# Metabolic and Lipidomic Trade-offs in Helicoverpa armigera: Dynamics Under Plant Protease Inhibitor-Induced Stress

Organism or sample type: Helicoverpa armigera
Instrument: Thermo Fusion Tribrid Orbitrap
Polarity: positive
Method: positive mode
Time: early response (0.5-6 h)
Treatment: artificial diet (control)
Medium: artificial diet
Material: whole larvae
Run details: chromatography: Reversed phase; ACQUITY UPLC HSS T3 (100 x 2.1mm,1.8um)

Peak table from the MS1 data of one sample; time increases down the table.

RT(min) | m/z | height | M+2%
1.06 | 358.2563 | 1.1e5 | -
1.06 | 445.2639 | 1.0e5 | -
1.06 | 361.1960 | 7.7e4 | -
1.09 | 432.2350 | 6.3e5 | -
1.09 | 503.3081 | 4.3e5 | -
1.09 | 356.2533 | 1.9e5 | -
1.09 | 688.4736 | 1.8e5 | -
1.09 | 362.2874 | 1.5e5 | -
1.09 | 319.2955 | 1.3e5 | -
1.09 | 449.2952 | 1.2e5 | -
1.09 | 424.2149 | 1.2e5 | -
1.12 | 435.2113 | 9.5e5 | -
1.12 | 274.2857 | 6.3e5 | -
1.12 | 275.2658 | 6.1e5 | -
1.12 | 274.2885 | 6.0e5 | -
1.12 | 470.2559 | 4.1e5 | -
1.12 | 341.1935 | 2.9e5 | -
1.12 | 419.2375 | 2.8e5 | -
1.12 | 277.2788 | 2.6e5 | -
1.12 | 414.2820 | 2.3e5 | -
1.12 | 397.2556 | 2.3e5 | -
1.12 | 437.1904 | 1.9e5 | -
1.12 | 710.4555 | 1.7e5 | -
1.12 | 424.2858 | 1.1e5 | -
1.12 | 386.2874 | 6.1e4 | -
1.12 | 489.8126 | 5.7e4 | -
1.12 | 198.2202 | 5.6e4 | -
1.15 | 275.6240 | 3.6e5 | -
1.15 | 274.2533 | 2.8e5 | -
1.15 | 272.9309 | 2.6e5 | -
1.15 | 442.3497 | 2.6e5 | -
1.15 | 371.2764 | 2.4e5 | -
1.15 | 511.3242 | 9.0e4 | -
1.18 | 375.1539 | 9.7e4 | -
1.18 | 533.3368 | 7.8e4 | -
1.18 | 644.4484 | 7.7e4 | -
1.18 | 372.3447 | 7.6e4 | -
1.21 | 423.2114 | 4.5e5 | -
1.21 | 411.2688 | 3.8e5 | -
1.21 | 359.1803 | 3.3e5 | -
1.21 | 334.2927 | 3.3e5 | -
1.21 | 269.1633 | 2.3e5 | -
1.21 | 427.2427 | 2.2e5 | -
1.21 | 494.2844 | 1.3e5 | -
1.21 | 660.4561 | 1.2e5 | -
1.21 | 302.2664 | 1.0e5 | -
1.21 | 230.2462 | 9.8e4 | -
1.21 | 305.2093 | 8.9e4 | -
1.21 | 399.2824 | 6.5e4 | -
1.21 | 329.2298 | 4.4e4 | -
1.24 | 538.3469 | 7.6e5 | -
1.24 | 367.2441 | 6.5e5 | -
1.24 | 407.2375 | 5.9e5 | -
1.24 | 329.2411 | 4.0e5 | -
1.24 | 425.1461 | 4.0e5 | -
1.24 | 409.1721 | 3.6e5 | -
1.24 | 475.2900 | 2.2e5 | -
1.24 | 343.2930 | 2.0e5 | -
1.24 | 616.4297 | 1.5e5 | -
1.24 | 359.2554 | 1.2e5 | -
1.24 | 636.3101 | 1.0e5 | -
1.24 | 574.2870 | 8.8e4 | -
1.24 | 559.3167 | 8.2e4 | -
1.24 | 346.2253 | 8.2e4 | -
1.24 | 560.3288 | 8.0e4 | -
1.24 | 373.1724 | 6.5e4 | -
1.24 | 432.2480 | 6.4e4 | -
1.24 | 658.4399 | 5.3e4 | -
1.24 | 344.2406 | 4.7e4 | -
1.24 | 402.2824 | 4.7e4 | -
1.24 | 365.1699 | 4.1e4 | -
1.24 | 644.4903 | 3.9e4 | -
1.27 | 619.2840 | 1.8e5 | -
1.27 | 300.2873 | 1.3e5 | -
1.27 | 639.2476 | 1.0e5 | -
1.27 | 601.2735 | 9.6e4 | -
1.27 | 404.2169 | 7.0e4 | -
1.27 | 425.1856 | 6.3e4 | -
1.27 | 309.2029 | 5.9e4 | -
1.27 | 721.4009 | 5.8e4 | -
1.27 | 478.3342 | 5.6e4 | -
1.27 | 349.1959 | 4.8e4 | -
1.27 | 878.5337 | 4.4e4 | -
1.27 | 289.2142 | 4.3e4 | -
1.27 | 485.2353 | 4.3e4 | -
1.30 | 335.2556 | 8.2e5 | -
1.30 | 544.2634 | 4.1e5 | -
1.30 | 463.2537 | 3.2e5 | -
1.30 | 617.2657 | 3.2e5 | -
1.30 | 612.3104 | 3.2e5 | -
1.30 | 408.2716 | 2.7e5 | -
1.30 | 469.2616 | 1.6e5 | -
1.30 | 332.3135 | 1.6e5 | -
1.30 | 409.3031 | 9.5e4 | -
1.30 | 723.4163 | 8.5e4 | -
1.30 | 272.2931 | 7.8e4 | -
1.30 | 299.2559 | 7.6e4 | -
1.30 | 863.5418 | 6.8e4 | -
1.30 | 424.2429 | 5.0e4 | -
1.30 | 483.2895 | 4.7e4 | -
1.30 | 781.4903 | 4.7e4 | -
1.30 | 386.3237 | 4.7e4 | -
1.30 | 301.1739 | 4.7e4 | -
1.30 | 488.2716 | 4.0e4 | -
1.30 | 341.2297 | 3.9e4 | -
1.33 | 577.2734 | 6.8e5 | 6
1.33 | 466.2896 | 4.8e5 | -
1.33 | 542.2453 | 2.9e5 | -
1.33 | 450.2872 | 2.8e5 | -
1.33 | 325.2349 | 2.0e5 | -
1.33 | 261.2194 | 1.8e5 | -
1.33 | 357.1986 | 1.7e5 | -
1.33 | 647.4452 | 1.4e5 | -
1.33 | 312.2510 | 1.3e5 | -
1.33 | 259.2037 | 1.1e5 | -
1.33 | 360.3081 | 1.1e5 | -
1.33 | 564.2272 | 8.5e4 | -
1.33 | 447.2704 | 5.6e4 | -
1.33 | 378.2376 | 4.1e4 | -
1.33 | 419.1689 | 4.1e4 | -
1.33 | 293.2455 | 4.0e4 | -
1.33 | 739.4919 | 4.0e4 | -
1.33 | 783.5055 | 3.8e4 | -
1.33 | 243.2089 | 3.8e4 | -
1.33 | 283.2246 | 3.8e4 | -
1.36 | 649.4610 | 2.2e5 | -
1.36 | 671.4429 | 2.1e5 | -
1.36 | 322.2716 | 1.8e5 | -
1.36 | 330.2978 | 1.7e5 | -
1.36 | 252.2304 | 1.5e5 | -
1.36 | 362.2639 | 1.4e5 | -
1.36 | 260.2565 | 1.2e5 | -
1.36 | 663.2863 | 1.0e5 | -
1.36 | 651.4774 | 9.2e4 | -
1.36 | 710.3464 | 7.7e4 | -
1.36 | 687.4170 | 6.1e4 | -
1.36 | 338.2664 | 5.5e4 | -
1.36 | 377.2383 | 5.5e4 | -
1.36 | 579.3466 | 4.5e4 | -
1.39 | 307.2245 | 5.2e5 | -
1.39 | 347.2167 | 2.9e5 | -
1.39 | 516.3049 | 2.9e5 | -
1.39 | 355.2565 | 2.7e5 | -
1.39 | 409.2780 | 2.5e5 | -
1.39 | 673.4588 | 1.7e5 | -
1.39 | 363.1905 | 1.3e5 | -
1.39 | 669.4270 | 9.6e4 | -
1.39 | 860.5229 | 7.2e4 | -
1.39 | 371.1955 | 6.7e4 | -
1.39 | 375.1880 | 6.6e4 | -
1.39 | 373.2921 | 6.1e4 | -
1.39 | 339.2867 | 5.5e4 | -
1.39 | 474.2583 | 5.2e4 | -
1.39 | 520.2976 | 4.2e4 | -
1.42 | 304.2976 | 5.3e5 | -
1.42 | 365.2271 | 4.0e5 | -
1.42 | 359.2142 | 2.7e5 | -
1.42 | 413.2844 | 2.2e5 | -
1.42 | 400.3393 | 1.1e5 | -
1.42 | 427.2011 | 9.4e4 | -
1.42 | 504.3047 | 7.9e4 | -
1.42 | 332.2772 | 7.8e4 | -
1.42 | 507.2683 | 7.7e4 | -
1.42 | 454.2897 | 7.2e4 | -
1.42 | 357.2721 | 7.2e4 | -
1.42 | 429.2582 | 6.7e4 | -
1.42 | 337.2448 | 6.3e4 | -
1.42 | 688.4139 | 5.5e4 | -
1.42 | 353.1970 | 5.4e4 | -
1.42 | 438.2681 | 5.2e4 | -
1.42 | 381.2585 | 4.4e4 | -
1.42 | 414.2331 | 4.3e4 | -
1.42 | 437.3094 | 4.1e4 | -
1.42 | 421.1843 | 3.8e4 | -
1.42 | 421.2416 | 3.8e4 | -
1.45 | 376.3394 | 2.3e5 | -
1.45 | 358.2925 | 2.3e5 | -
1.45 | 360.2719 | 1.4e5 | -
1.45 | 370.2925 | 9.9e4 | -
1.45 | 495.1883 | 5.2e4 | -
1.45 | 549.3362 | 5.1e4 | -
1.45 | 690.4302 | 4.3e4 | -
1.45 | 733.4817 | 3.8e4 | -
1.45 | 489.2578 | 3.8e4 | -
1.48 | 409.2321 | 3.7e5 | 8
1.48 | 343.2566 | 1.3e5 | -
1.48 | 592.3206 | 8.8e4 | -
1.48 | 539.2369 | 7.9e4 | -
1.48 | 467.2982 | 4.3e4 | -
1.51 | 393.2582 | 1.0e6 | 4
1.51 | 351.2504 | 1.0e6 | 2
1.51 | 538.3467 | 8.9e5 | 7
1.51 | 407.2165 | 4.1e5 | 9
1.51 | 514.2870 | 1.3e5 | -
1.51 | 560.3286 | 8.4e4 | -
1.51 | 571.2842 | 4.0e4 | -
1.54 | 496.2636 | 2.6e5 | -
1.54 | 414.3183 | 7.9e4 | -
1.54 | 464.3028 | 7.6e4 | -
1.54 | 496.3000 | 7.4e4 | -
1.54 | 342.2978 | 6.9e4 | -
1.54 | 356.2768 | 5.9e4 | -
1.54 | 300.3239 | 4.9e4 | -
1.57 | 390.3550 | 3.3e5 | -
1.57 | 396.3079 | 2.4e5 | -
1.57 | 368.3108 | 1.7e5 | -
1.57 | 304.2821 | 1.7e5 | -
1.57 | 294.2123 | 1.3e5 | -
1.57 | 450.2584 | 8.4e4 | -
1.57 | 471.2771 | 5.7e4 | -
1.57 | 467.7999 | 5.1e4 | -
1.57 | 465.1400 | 3.8e4 | -
1.60 | 619.2812 | 1.0e6 | 5
1.60 | 333.2011 | 5.2e5 | -
1.60 | 302.2902 | 4.2e5 | -
1.60 | 641.2631 | 4.1e5 | -
1.60 | 410.2871 | 2.7e5 | -
1.60 | 324.2847 | 2.4e5 | -
1.60 | 302.2872 | 2.1e5 | -
1.60 | 300.7497 | 1.7e5 | -
1.60 | 303.8683 | 1.7e5 | -
1.60 | 709.2498 | 1.0e5 | -
1.60 | 284.2924 | 1.0e5 | -
1.60 | 342.2613 | 9.5e4 | -
1.60 | 470.3442 | 8.3e4 | -
1.60 | 555.3495 | 6.8e4 | -
1.60 | 413.2979 | 6.6e4 | -
1.60 | 717.4503 | 5.4e4 | -
1.60 | 433.2321 | 4.5e4 | -
1.63 | 614.3259 | 8.2e5 | 7
1.63 | 580.2922 | 6.7e5 | -
1.63 | 409.3030 | 4.3e5 | -
1.63 | 564.3017 | 2.5e5 | -
1.63 | 281.2453 | 1.2e5 | -
1.63 | 442.3495 | 1.2e5 | -
1.63 | 315.1910 | 9.5e4 | -
1.63 | 572.3752 | 7.2e4 | -
1.63 | 357.1444 | 5.1e4 | -
1.63 | 429.3293 | 4.9e4 | -
1.63 | 276.2017 | 4.5e4 | -
1.66 | 302.3134 | 8.8e5 | -
1.66 | 302.3154 | 4.1e5 | -
1.66 | 566.2424 | 2.7e5 | -
1.66 | 850.5153 | 2.5e5 | -
1.66 | 1118.5718 | 2.1e5 | -
1.66 | 465.2695 | 1.8e5 | -
1.66 | 303.3162 | 1.6e5 | -
1.66 | 834.5202 | 1.5e5 | -
1.66 | 381.2719 | 1.3e5 | -
1.66 | 371.1956 | 1.2e5 | -
1.66 | 1140.5531 | 1.2e5 | -
1.66 | 560.2251 | 6.5e4 | -
1.66 | 518.3729 | 6.3e4 | -
1.66 | 403.2536 | 5.4e4 | -
1.66 | 1162.5353 | 5.0e4 | -
1.69 | 819.6169 | 8.6e5 | 15
1.69 | 478.2895 | 8.6e5 | -
1.69 | 500.2733 | 5.9e5 | -
1.69 | 1035.6344 | 5.7e5 | 22
1.69 | 1015.5694 | 5.4e5 | 22
1.69 | 852.5308 | 4.0e5 | -
1.69 | 306.2768 | 3.8e5 | -
1.69 | 1057.6160 | 2.5e5 | -
1.69 | 608.2897 | 1.6e5 | -
1.69 | 1037.5515 | 1.4e5 | -
1.69 | 288.2512 | 1.0e5 | -
1.69 | 521.8375 | 9.6e4 | -
1.69 | 514.8397 | 9.5e4 | -
1.69 | 476.3002 | 9.1e4 | -
1.69 | 842.5122 | 8.2e4 | -
1.69 | 440.3339 | 7.9e4 | -
1.69 | 560.2353 | 7.4e4 | -
1.69 | 536.2951 | 6.9e4 | -
1.69 | 1114.6132 | 6.2e4 | -
1.69 | 562.3569 | 5.4e4 | -
1.69 | 396.2773 | 5.0e4 | -
1.69 | 256.2980 | 4.8e4 | -
1.69 | 202.0763 | 4.4e4 | -
1.69 | 870.5409 | 4.1e4 | -
1.72 | 518.2983 | 9.8e5 | -
1.72 | 997.5461 | 8.0e5 | 21
1.72 | 836.5359 | 6.7e5 | 12
1.72 | 951.5410 | 6.6e5 | 16
1.72 | 1072.5667 | 3.2e5 | 19
1.72 | 500.3092 | 2.8e5 | -
1.72 | 518.2914 | 2.6e5 | -
1.72 | 519.3003 | 2.2e5 | -
1.72 | 1039.5928 | 2.2e5 | -
1.72 | 1019.5283 | 2.2e5 | -
1.72 | 1043.5512 | 2.2e5 | -
1.72 | 973.5223 | 1.7e5 | -
1.72 | 848.5592 | 1.4e5 | -
1.72 | 514.2299 | 1.3e5 | -
1.72 | 522.2553 | 1.1e5 | -
1.72 | 1061.5753 | 1.0e5 | -
1.72 | 775.5913 | 1.0e5 | -
1.72 | 936.5509 | 9.3e4 | -
1.72 | 397.2559 | 7.0e4 | -
1.72 | 910.5719 | 6.8e4 | -
1.72 | 658.5057 | 6.6e4 | -
1.72 | 602.2728 | 5.3e4 | -
1.72 | 309.2032 | 5.1e4 | -
1.75 | 272.2928 | 6.5e5 | -
1.75 | 1094.5485 | 1.6e5 | -
1.75 | 355.2816 | 1.2e5 | -
1.75 | 1041.5095 | 9.9e4 | -
1.75 | 582.2073 | 8.8e4 | -
1.75 | 561.2779 | 8.2e4 | -
1.75 | 650.1948 | 6.7e4 | -
1.75 | 514.2212 | 6.6e4 | -
1.75 | 1063.4914 | 6.3e4 | -
1.75 | 872.5358 | 5.7e4 | -
1.75 | 1083.5571 | 4.4e4 | -
1.75 | 249.1677 | 4.0e4 | -
1.78 | 490.2869 | 5.5e5 | -
1.78 | 419.2374 | 5.0e5 | -
1.78 | 520.2373 | 2.6e5 | 13
1.78 | 422.3235 | 2.3e5 | -
1.78 | 293.1726 | 1.9e5 | -
1.78 | 1065.5332 | 1.1e5 | -
1.78 | 445.2436 | 1.1e5 | -
1.78 | 340.2819 | 8.2e4 | -
1.78 | 804.5309 | 5.8e4 | -
1.78 | 546.2667 | 5.3e4 | -
1.78 | 263.2350 | 5.3e4 | -
1.78 | 414.3548 | 4.8e4 | -
1.81 | 480.3050 | 8.9e5 | -
1.81 | 429.2693 | 6.9e5 | -
1.81 | 339.2481 | 6.3e5 | -
1.81 | 806.5467 | 1.4e5 | -
1.81 | 458.2631 | 1.3e5 | -
1.81 | 504.2684 | 1.3e5 | -
1.81 | 362.3238 | 1.1e5 | -
1.81 | 506.2605 | 9.9e4 | -
1.81 | 426.2583 | 7.7e4 | -
1.81 | 455.3333 | 7.5e4 | -
1.81 | 878.5447 | 7.4e4 | -
1.81 | 445.2850 | 6.6e4 | -
1.81 | 943.5728 | 6.6e4 | -
1.81 | 299.2561 | 6.4e4 | -
1.81 | 884.5206 | 4.2e4 | -
1.81 | 604.1984 | 3.9e4 | -
1.84 | 509.2840 | 3.9e5 | -
1.84 | 360.2408 | 3.3e5 | -
1.84 | 846.5440 | 2.5e5 | -
1.84 | 344.3134 | 2.4e5 | -
1.84 | 371.3240 | 1.9e5 | -
1.84 | 528.3020 | 1.6e5 | -
1.84 | 408.3919 | 1.2e5 | -
1.84 | 437.3708 | 1.1e5 | -
1.84 | 326.2666 | 8.0e4 | -
1.84 | 477.3145 | 5.4e4 | -
1.84 | 866.5097 | 4.9e4 | -
1.84 | 340.2458 | 3.8e4 | -
1.84 | 451.2512 | 3.7e4 | -
1.87 | 379.2539 | 9.9e5 | -
1.87 | 344.2770 | 8.1e5 | -
1.87 | 372.3081 | 7.5e5 | -
1.87 | 328.3186 | 2.0e5 | -
1.87 | 358.3289 | 2.0e5 | -
1.87 | 588.2248 | 1.9e5 | -
1.87 | 395.2279 | 1.4e5 | -
1.87 | 491.2734 | 1.4e5 | -
1.87 | 868.5255 | 1.2e5 | -
1.87 | 862.5385 | 1.1e5 | -
1.87 | 502.2877 | 9.3e4 | -
1.87 | 531.2656 | 8.7e4 | -
1.87 | 721.4821 | 8.1e4 | -
1.87 | 464.2739 | 7.7e4 | -
1.87 | 269.2091 | 7.1e4 | -
1.87 | 845.5314 | 7.0e4 | -
1.87 | 393.3059 | 6.5e4 | -
1.87 | 473.2634 | 5.4e4 | -
1.87 | 298.2720 | 5.4e4 | -
1.87 | 526.3105 | 5.0e4 | -
1.87 | 459.3531 | 5.0e4 | -
1.87 | 336.3084 | 4.7e4 | -
1.87 | 882.5042 | 4.6e4 | -
1.87 | 284.3291 | 3.9e4 | -
1.87 | 604.3203 | 3.8e4 | -
1.90 | 395.2739 | 2.1e5 | -
1.90 | 365.2271 | 1.5e5 | -
1.90 | 401.2357 | 8.7e4 | -
1.90 | 384.3081 | 8.4e4 | -
1.90 | 719.4663 | 6.3e4 | -
1.90 | 340.2279 | 5.6e4 | -
1.90 | 411.2474 | 4.7e4 | -
1.90 | 702.5315 | 4.2e4 | -
1.90 | 423.2720 | 3.9e4 | -
1.90 | 460.2908 | 3.8e4 | -
1.90 | 358.2925 | 3.8e4 | -
1.90 | 280.2615 | 3.8e4 | -
1.93 | 369.2721 | 5.3e5 | -
1.93 | 316.2823 | 2.9e5 | -
1.93 | 267.1700 | 1.3e5 | -
1.93 | 360.2718 | 9.6e4 | -
1.93 | 287.2195 | 8.9e4 | -
1.93 | 381.2011 | 5.7e4 | -
1.93 | 656.2116 | 5.4e4 | -
1.93 | 511.8260 | 4.2e4 | -
